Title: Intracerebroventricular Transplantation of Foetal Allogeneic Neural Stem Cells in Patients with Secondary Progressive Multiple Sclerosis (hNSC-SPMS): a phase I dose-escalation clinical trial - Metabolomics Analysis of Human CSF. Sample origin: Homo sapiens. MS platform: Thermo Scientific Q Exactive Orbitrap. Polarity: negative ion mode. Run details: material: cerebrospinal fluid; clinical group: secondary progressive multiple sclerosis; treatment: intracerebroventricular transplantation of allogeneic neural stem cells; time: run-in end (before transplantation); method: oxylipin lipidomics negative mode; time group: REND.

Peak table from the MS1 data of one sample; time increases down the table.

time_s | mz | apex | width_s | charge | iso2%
50 | 317.856 | 4.9e4 | 9 | - | -
50 | 297.919 | 4.5e4 | 14 | - | -
50 | 277.913 | 4.4e4 | 12 | - | -
50 | 388.875 | 3.9e4 | 3 | - | -
50 | 395.825 | 3.9e4 | 3 | - | -
50 | 455.781 | 3.7e4 | 3 | - | -
50 | 466.818 | 3.5e4 | 3 | - | -
50 | 224.031 | 3.3e4 | 3 | - | -
50 | 453.784 | 3.2e4 | 3 | - | -
50 | 187.891 | 2.3e4 | 2 | - | -
50 | 159.878 | 9.4e4 | 5 | - | -
50 | 126.880 | 5.6e4 | 5 | - | -
50 | 123.877 | 5.5e4 | 6 | - | -
50 | 373.818 | 3.7e4 | 3 | - | -
50 | 375.814 | 3.5e4 | 3 | - | -
50 | 337.867 | 3.5e4 | 3 | - | -
50 | 236.865 | 3.4e4 | 9 | - | -
50 | 585.981 | 3.0e4 | 2 | - | -
50 | 361.845 | 2.9e4 | 2 | - | -
50 | 178.977 | 2.1e4 | 2 | - | -
50 | 477.763 | 1.9e4 | 2 | - | -
51 | 165.843 | 5.0e4 | 4 | - | -
51 | 298.887 | 4.7e4 | 3 | - | -
51 | 241.793 | 4.6e4 | 4 | - | -
51 | 290.856 | 3.1e4 | 2 | - | -
51 | 222.868 | 2.2e4 | 2 | - | -
51 | 238.932 | 6.0e4 | 2 | - | -
51 | 161.875 | 5.7e4 | 5 | - | -
51 | 306.919 | 5.6e4 | 2 | - | -
51 | 198.889 | 3.4e4 | 3 | - | -
51 | 226.966 | 3.2e4 | 3 | - | -
51 | 126.872 | 2.4e4 | 2 | - | -
51 | 176.883 | 1.9e4 | 2 | - | -
52 | 157.862 | 8.8e4 | 7 | - | -
52 | 199.873 | 4.6e4 | 2 | - | -
52 | 248.960 | 4.4e4 | 2 | - | -
52 | 128.877 | 4.2e4 | 4 | - | -
52 | 170.870 | 4.0e4 | 4 | - | -
52 | 132.954 | 3.7e4 | 4 | - | -
52 | 100.998 | 3.2e4 | 2 | - | -
52 | 189.870 | 3.0e4 | 2 | - | -
52 | 172.867 | 2.6e4 | 2 | - | -
52 | 371.066 | 1.9e4 | 2 | - | -
52 | 132.966 | 1.4e5 | 2 | - | -
52 | 159.859 | 5.9e4 | 5 | - | -
52 | 142.995 | 5.0e4 | 2 | - | -
52 | 134.963 | 4.1e4 | 2 | - | -
53 | 119.034 | 2.2e5 | 3 | - | -
53 | 240.049 | 1.9e5 | 2 | - | -
53 | 187.022 | 1.8e5 | 3 | - | -
53 | 187.977 | 1.6e5 | 2 | - | -
53 | 123.901 | 1.3e5 | 37 | - | -
53 | 134.864 | 9.2e4 | 18 | - | -
53 | 289.974 | 6.9e4 | 2 | - | -
53 | 136.862 | 4.4e4 | 15 | - | -
53 | 169.899 | 3.9e4 | 2 | - | -
53 | 215.886 | 2.8e5 | 4 | - | -
53 | 178.920 | 2.6e5 | 4 | - | -
53 | 130.050 | 2.6e5 | 2 | - | -
53 | 129.018 | 2.6e5 | 3 | - | -
53 | 111.008 | 2.5e5 | 4 | - | -
53 | 279.039 | 2.5e5 | 2 | - | -
53 | 325.066 | 2.4e5 | 2 | - | -
53 | 333.963 | 2.4e5 | 2 | - | -
53 | 243.968 | 2.3e5 | 2 | - | -
53 | 199.941 | 2.2e5 | 34 | - | -
53 | 276.086 | 2.2e5 | 2 | - | -
53 | 267.074 | 2.2e5 | 2 | - | -
53 | 202.072 | 2.1e5 | 2 | - | -
53 | 375.026 | 2.1e5 | 2 | - | -
53 | 185.993 | 2.0e5 | 2 | - | -
53 | 218.103 | 2.0e5 | 2 | - | -
53 | 413.904 | 1.9e5 | 3 | - | -
53 | 173.009 | 1.8e5 | 3 | - | -
53 | 409.011 | 1.5e5 | 2 | - | -
53 | 132.867 | 1.5e5 | 18 | - | -
53 | 171.946 | 1.5e5 | 3 | - | -
53 | 258.997 | 1.5e5 | 2 | - | -
53 | 242.067 | 1.5e5 | 2 | - | -
53 | 313.053 | 1.4e5 | 2 | - | -
53 | 203.014 | 1.4e5 | 2 | - | -
53 | 133.049 | 1.4e5 | 1 | - | -
53 | 160.061 | 1.3e5 | 2 | - | -
53 | 257.077 | 1.3e5 | 2 | - | -
53 | 245.983 | 1.3e5 | 2 | - | -
53 | 261.041 | 1.3e5 | 2 | - | -
53 | 371.011 | 1.2e5 | 2 | - | -
53 | 230.013 | 1.2e5 | 2 | - | -
53 | 173.962 | 1.2e5 | 2 | - | -
53 | 430.033 | 1.1e5 | 2 | - | -
53 | 326.984 | 1.1e5 | 3 | - | -
53 | 260.078 | 1.1e5 | 2 | - | -
53 | 551.149 | 1.0e5 | 2 | 1 | -
53 | 293.055 | 9.9e4 | 2 | - | -
53 | 292.943 | 9.4e4 | 2 | - | -
53 | 381.040 | 8.5e4 | 2 | - | -
53 | 237.002 | 8.5e4 | 2 | - | -
53 | 205.035 | 8.2e4 | 2 | - | -
53 | 432.030 | 8.2e4 | 2 | - | -
53 | 269.088 | 8.1e4 | 2 | - | -
53 | 180.917 | 8.0e4 | 3 | - | -
53 | 208.983 | 8.0e4 | 3 | - | -
53 | 242.101 | 7.9e4 | 2 | - | -
53 | 232.976 | 7.8e4 | 2 | - | -
53 | 432.985 | 7.5e4 | 2 | - | -
53 | 258.959 | 7.4e4 | 2 | - | -
53 | 423.095 | 7.4e4 | 2 | - | -
53 | 187.991 | 7.3e4 | 2 | - | -
53 | 213.001 | 7.1e4 | 11 | - | -
53 | 282.060 | 7.0e4 | 2 | - | -
53 | 238.025 | 7.0e4 | 2 | - | -
53 | 440.059 | 7.0e4 | 2 | - | -
53 | 144.066 | 6.9e4 | 2 | - | -
53 | 318.953 | 6.9e4 | 2 | - | -
53 | 263.009 | 6.8e4 | 2 | - | -
53 | 335.961 | 6.5e4 | 3 | - | -
53 | 142.050 | 6.5e4 | 3 | - | -
53 | 252.980 | 6.5e4 | 2 | - | -
53 | 247.044 | 6.4e4 | 2 | - | -
53 | 325.016 | 6.1e4 | 3 | - | -
53 | 260.994 | 6.0e4 | 2 | - | -
53 | 147.937 | 5.9e4 | 7 | - | -
53 | 383.024 | 5.6e4 | 2 | - | -
53 | 415.901 | 5.6e4 | 3 | - | -
53 | 438.998 | 5.5e4 | 2 | - | -
53 | 117.018 | 5.5e4 | 3 | - | -
53 | 116.034 | 5.4e4 | 5 | - | -
53 | 155.045 | 5.3e4 | 8 | - | -
53 | 155.951 | 5.3e4 | 2 | - | -
53 | 263.039 | 5.1e4 | 2 | - | -
53 | 110.024 | 5.0e4 | 20 | - | -
53 | 269.026 | 5.0e4 | 2 | - | -
53 | 284.089 | 4.9e4 | 2 | - | -
53 | 467.959 | 4.8e4 | 2 | - | -
53 | 207.923 | 4.6e4 | 13 | - | -
53 | 247.031 | 4.5e4 | 2 | - | -
53 | 457.941 | 4.4e4 | 7 | - | -
53 | 134.046 | 4.3e4 | 81 | - | -
53 | 347.979 | 4.2e4 | 2 | - | -
53 | 257.900 | 4.0e4 | 5 | - | -
53 | 479.923 | 4.0e4 | 6 | - | -
53 | 273.013 | 3.9e4 | 2 | - | -
53 | 196.072 | 3.8e4 | 5 | - | -
53 | 328.982 | 3.8e4 | 2 | - | -
53 | 114.935 | 3.8e4 | 2 | - | -
53 | 223.918 | 3.3e4 | 13 | - | -
53 | 144.958 | 2.9e4 | 3 | - | -
54 | 122.893 | 2.3e5 | 14 | - | -
54 | 235.918 | 1.9e5 | 12 | - | -
54 | 222.030 | 1.6e5 | 3 | - | -
54 | 162.995 | 1.4e5 | 3 | - | -
54 | 316.956 | 1.2e5 | 2 | - | -
54 | 232.059 | 1.2e5 | 3 | - | -
54 | 322.856 | 1.1e5 | 3 | - | -
54 | 204.941 | 1.0e5 | 3 | - | -
54 | 269.942 | 9.3e4 | 2 | - | -
54 | 248.978 | 8.8e4 | 6 | - | -
54 | 177.022 | 8.7e4 | 2 | - | -
54 | 217.884 | 8.5e4 | 7 | - | -
54 | 124.890 | 7.4e4 | 13 | - | -
54 | 471.863 | 7.3e4 | 3 | - | -
54 | 384.943 | 7.1e4 | 3 | - | -
54 | 369.961 | 6.8e4 | 4 | - | -
54 | 227.905 | 6.7e4 | 3 | - | -
54 | 350.902 | 6.6e4 | 3 | - | -
54 | 237.915 | 6.2e4 | 14 | - | -
54 | 374.915 | 6.0e4 | 3 | - | -
54 | 324.853 | 5.9e4 | 3 | - | -
54 | 376.911 | 5.8e4 | 3 | - | -
54 | 271.940 | 5.7e4 | 3 | - | -
54 | 337.013 | 5.6e4 | 3 | - | -
54 | 188.046 | 5.4e4 | 3 | - | -
54 | 423.933 | 4.9e4 | 9 | - | -
54 | 394.972 | 4.8e4 | 3 | - | -
54 | 229.902 | 4.5e4 | 3 | - | -
54 | 473.860 | 4.4e4 | 2 | - | -
54 | 386.940 | 4.0e4 | 2 | - | -
54 | 352.899 | 3.8e4 | 3 | - | -
54 | 228.942 | 3.2e4 | 3 | - | -
54 | 174.001 | 3.1e4 | 3 | - | -
54 | 182.057 | 3.1e4 | 5 | - | -
54 | 250.976 | 2.6e4 | 3 | - | -
54 | 229.069 | 1.4e5 | 3 | - | -
54 | 171.027 | 1.4e5 | 65 | - | -
54 | 103.919 | 1.2e5 | 62 | - | -
54 | 320.859 | 8.5e4 | 3 | - | -
54 | 253.861 | 7.8e4 | 3 | - | -
54 | 251.864 | 7.4e4 | 4 | - | -
54 | 208.953 | 7.3e4 | 14 | - | -
54 | 262.901 | 6.5e4 | 3 | - | -
54 | 206.938 | 6.4e4 | 4 | - | -
54 | 332.885 | 6.3e4 | 4 | - | -
54 | 272.929 | 6.2e4 | 5 | - | -
54 | 198.924 | 6.0e4 | 4 | - | -
54 | 264.898 | 5.7e4 | 3 | - | -
54 | 183.915 | 5.4e4 | 4 | - | -
54 | 192.936 | 4.1e4 | 3 | - | -
54 | 274.927 | 4.1e4 | 6 | - | -
54 | 359.849 | 3.6e4 | 10 | - | -
54 | 259.130 | 3.6e4 | 3 | - | -
54 | 192.917 | 3.5e4 | 13 | - | -
54 | 231.089 | 3.4e4 | 25 | - | -
54 | 227.054 | 1.7e5 | 3 | - | -
54 | 181.918 | 1.5e5 | 5 | - | -
54 | 112.039 | 6.4e4 | 112 | - | -
54 | 330.888 | 6.0e4 | 4 | - | -
54 | 217.073 | 4.2e4 | 5 | - | -
54 | 120.898 | 3.9e4 | 8 | - | -
55 | 162.842 | 1.8e5 | 5 | - | -
55 | 172.998 | 1.6e5 | 3 | - | -
55 | 174.887 | 8.8e4 | 9 | - | -
55 | 282.958 | 7.3e4 | 8 | - | -
55 | 180.920 | 6.1e4 | 5 | - | -
55 | 340.917 | 5.1e4 | 6 | - | -
55 | 174.995 | 4.7e4 | 2 | - | -
55 | 219.089 | 4.6e4 | 26 | - | -
55 | 112.050 | 4.6e4 | 65 | - | -
55 | 158.035 | 4.4e4 | 7 | - | -
55 | 121.896 | 3.3e4 | 3 | - | -
55 | 217.895 | 3.2e4 | 3 | - | -
55 | 182.916 | 3.1e4 | 3 | - | -
55 | 119.946 | 2.8e4 | 4 | - | -
55 | 136.051 | 2.8e5 | 8 | - | -
55 | 134.035 | 2.7e5 | 21 | - | -
55 | 124.051 | 1.9e5 | 67 | - | -
55 | 125.035 | 1.8e5 | 24 | - | -
55 | 164.839 | 1.7e5 | 5 | - | -
55 | 107.035 | 1.2e5 | 22 | - | -
55 | 131.035 | 1.2e5 | 3 | - | -
55 | 189.078 | 1.1e5 | 21 | - | -
55 | 164.046 | 9.8e4 | 6 | - | -
55 | 178.062 | 8.5e4 | 7 | - | -
55 | 174.067 | 7.6e4 | 65 | - | -
55 | 154.927 | 7.5e4 | 24 | - | -
55 | 201.078 | 7.3e4 | 18 | - | -
55 | 193.073 | 6.6e4 | 6 | - | -
55 | 183.027 | 5.7e4 | 4 | - | -
55 | 350.946 | 5.6e4 | 8 | - | -
55 | 292.987 | 5.4e4 | 15 | - | -
55 | 216.089 | 5.4e4 | 8 | - | -
55 | 144.869 | 4.5e4 | 6 | - | -
55 | 207.088 | 4.4e4 | 27 | - | -
55 | 224.999 | 4.1e4 | 12 | - | -
55 | 184.904 | 3.4e4 | 7 | - | -
55 | 163.051 | 3.1e4 | 5 | - | -
55 | 342.914 | 3.0e4 | 3 | - | -
55 | 134.963 | 2.9e4 | 3 | - | -
55 | 130.888 | 2.9e4 | 2 | - | -
55 | 128.891 | 2.7e4 | 2 | - | -
55 | 169.051 | 2.7e4 | 3 | - | -
56 | 175.062 | 1.5e5 | 7 | - | -
56 | 162.066 | 1.4e5 | 64 | - | -
56 | 137.035 | 1.4e5 | 7 | - | -
56 | 107.024 | 1.2e5 | 25 | - | -
56 | 139.050 | 1.1e5 | 15 | - | -
56 | 118.040 | 1.0e5 | 27 | - | -
56 | 133.051 | 1.0e5 | 25 | - | -
56 | 140.046 | 1.0e5 | 8 | - | -
56 | 149.046 | 9.0e4 | 7 | - | -
56 | 177.078 | 8.9e4 | 28 | - | -
56 | 146.035 | 8.4e4 | 6 | - | -
56 | 205.073 | 6.6e4 | 5 | - | -
56 | 156.056 | 5.5e4 | 9 | - | -
56 | 182.907 | 5.0e4 | 11 | - | -
56 | 172.051 | 4.8e4 | 7 | - | -
56 | 176.046 | 4.4e4 | 7 | - | -
56 | 120.019 | 4.0e4 | 10 | - | -
56 | 114.018 | 4.0e4 | 21 | - | -
56 | 228.089 | 4.0e4 | 6 | - | -
56 | 165.077 | 3.9e4 | 64 | - | -
56 | 125.891 | 3.5e4 | 16 | - | -
56 | 152.046 | 1.0e5 | 6 | - | -
56 | 138.066 | 8.4e4 | 66 | - | -
56 | 173.046 | 6.0e4 | 6 | - | -
56 | 191.057 | 5.8e4 | 5 | - | -
56 | 126.030 | 4.8e4 | 9 | - | -
56 | 142.040 | 4.6e4 | 22 | - | -
56 | 214.073 | 4.4e4 | 6 | - | -
56 | 141.030 | 4.3e4 | 7 | - | -
56 | 288.859 | 4.1e4 | 5 | - | -
56 | 130.867 | 3.8e4 | 14 | - | -
56 | 328.152 | 3.2e4 | 2 | - | -
56 | 210.078 | 2.7e4 | 2 | - | -
56 | 122.035 | 2.6e5 | 7 | - | -
56 | 132.056 | 2.3e5 | 65 | - | -
56 | 121.040 | 1.8e5 | 63 | - | -
56 | 145.051 | 1.6e5 | 7 | - | -
56 | 131.035 | 1.3e5 | 4 | - | -
56 | 157.051 | 1.3e5 | 7 | - | -
56 | 160.051 | 1.2e5 | 7 | - | -
56 | 166.062 | 1.0e5 | 9 | - | -
56 | 119.024 | 1.0e5 | 8 | - | -
56 | 187.062 | 1.0e5 | 6 | - | -
56 | 144.056 | 8.6e4 | 28 | - | -
56 | 108.019 | 7.5e4 | 63 | - | -
56 | 123.019 | 6.5e4 | 7 | - | -
56 | 128.870 | 6.5e4 | 14 | - | -
56 | 195.114 | 5.1e4 | 6 | - | -
56 | 286.862 | 4.5e4 | 7 | - | -
56 | 136.891 | 4.3e4 | 10 | - | -
56 | 137.046 | 3.9e4 | 4 | - | -
56 | 230.900 | 3.8e4 | 10 | - | -
56 | 203.057 | 3.5e4 | 4 | - | -
56 | 129.030 | 3.3e4 | 5 | - | -
56 | 183.067 | 3.3e4 | 6 | - | -
56 | 177.040 | 3.1e4 | 25 | - | -
56 | 176.884 | 2.9e4 | 4 | - | -
57 | 163.062 | 2.1e5 | 7 | - | -
57 | 133.040 | 1.5e5 | 64 | - | -
57 | 121.051 | 1.4e5 | 29 | - | -
57 | 111.019 | 8.9e4 | 14 | - | -
57 | 116.024 | 7.2e4 | 64 | - | -
57 | 104.953 | 7.1e4 | 20 | - | -
57 | 127.873 | 5.4e4 | 14 | - | -
57 | 142.995 | 5.3e4 | 5 | - | -
57 | 150.030 | 5.3e4 | 7 | - | -
57 | 138.030 | 5.1e4 | 7 | - | -
57 | 172.062 | 4.9e4 | 8 | - | -
57 | 149.035 | 4.8e4 | 6 | - | -
57 | 173.868 | 4.6e4 | 14 | - | -
57 | 325.888 | 4.2e4 | 16 | - | -
57 | 190.073 | 4.1e4 | 5 | - | -
57 | 198.078 | 3.8e4 | 21 | - | -
57 | 131.875 | 3.7e4 | 13 | - | -
57 | 199.062 | 3.7e4 | 5 | - | -
57 | 232.084 | 3.4e4 | 4 | - | -
57 | 127.014 | 3.0e4 | 117 | - | -
57 | 102.956 | 1.7e5 | 16 | - | -
57 | 127.050 | 1.7e5 | 68 | - | -
57 | 181.050 | 1.5e5 | 4 | - | -
57 | 171.067 | 1.1e5 | 25 | - | -
57 | 162.019 | 8.7e4 | 6 | - | -
57 | 113.034 | 8.3e4 | 10 | - | -
57 | 126.880 | 5.6e4 | 13 | - | -
57 | 296.891 | 5.4e4 | 9 | - | -
57 | 205.839 | 4.7e4 | 13 | - | -
57 | 196.061 | 4.4e4 | 3 | - | -
57 | 298.888 | 3.3e4 | 9 | - | -
57 | 240.929 | 3.2e4 | 12 | - | -
57 | 194.057 | 2.9e4 | 3 | - | -
57 | 200.094 | 2.7e4 | 6 | - | -
57 | 175.866 | 2.4e4 | 9 | - | -
58 | 110.035 | 1.2e5 | 29 | - | -
58 | 238.932 | 1.0e5 | 14 | - | -
58 | 306.920 | 7.1e4 | 13 | - | -
58 | 190.062 | 5.1e4 | 7 | - | -
58 | 154.898 | 4.8e4 | 13 | - | -
58 | 207.836 | 4.4e4 | 12 | - | -
58 | 110.043 | 3.5e4 | 66 | - | -
58 | 226.997 | 2.7e4 | 34 | - | -
58 | 128.880 | 2.3e4 | 7 | - | -
58 | 142.065 | 2.1e5 | 4 | - | -
58 | 228.903 | 6.7e4 | 9 | - | -
58 | 186.056 | 5.5e4 | 3 | - | -
58 | 224.032 | 5.3e4 | 3 | - | -
58 | 154.918 | 4.6e4 | 18 | - | -
58 | 170.944 | 4.2e4 | 14 | - | -
58 | 128.877 | 4.0e4 | 16 | - | -
58 | 177.011 | 2.9e4 | 6 | - | -
58 | 369.878 | 2.9e4 | 10 | - | -
58 | 244.898 | 2.8e4 | 22 | - | -
58 | 151.070 | 2.4e4 | 64 | - | -
58 | 161.961 | 1.2e5 | 54 | - | -
58 | 148.949 | 5.0e4 | 13 | - | -
58 | 510.852 | 2.9e4 | 10 | - | -
58 | 172.867 | 2.9e4 | 14 | - | -
58 | 150.055 | 2.8e4 | 80 | - | -
58 | 176.900 | 2.7e4 | 13 | - | -
59 | 170.870 | 4.5e4 | 17 | - | -
59 | 156.925 | 2.7e4 | 8 | - | -
59 | 210.950 | 2.3e4 | 4 | - | -
59 | 189.956 | 4.9e4 | 59 | - | -
59 | 360.975 | 4.6e4 | 14 | - | -
59 | 152.071 | 3.4e4 | 69 | - | -
60 | 261.942 | 2.5e5 | 59 | - | -
60 | 212.048 | 7.0e4 | 3 | - | -
60 | 145.966 | 4.6e4 | 48 | - | -
60 | 129.878 | 4.7e4 | 14 | - | -
60 | 286.970 | 2.6e4 | 10 | - | -
60 | 200.949 | 3.5e4 | 54 | - | -
60 | 293.883 | 3.5e4 | 2 | - | -
61 | 167.019 | 1.6e5 | 4 | - | -
61 | 164.927 | 1.2e5 | 52 | - | -
61 | 245.947 | 9.5e4 | 59 | - | -
61 | 280.989 | 8.2e4 | 27 | - | -
61 | 291.885 | 6.2e4 | 3 | - | -
61 | 213.025 | 3.4e4 | 2 | - | -
61 | 319.873 | 2.7e4 | 18 | - | -
61 | 119.946 | 2.6e4 | 4 | - | -
61 | 301.914 | 2.6e4 | 2 | - | -
61 | 136.893 | 5.8e4 | 11 | - | -
61 | 104.927 | 4.6e4 | 58 | - | -
61 | 384.935 | 3.9e4 | 8 | - | -
61 | 287.942 | 3.7e4 | 40 | - | -
61 | 150.988 | 3.2e4 | 3 | - | -
61 | 211.109 | 2.4e4 | 6 | - | -
61 | 184.097 | 2.3e4 | 5 | - | -
61 | 374.907 | 2.3e4 | 2 | - | -
61 | 215.868 | 2.2e4 | 4 | - | -
62 | 357.924 | 7.5e4 | 42 | - | -
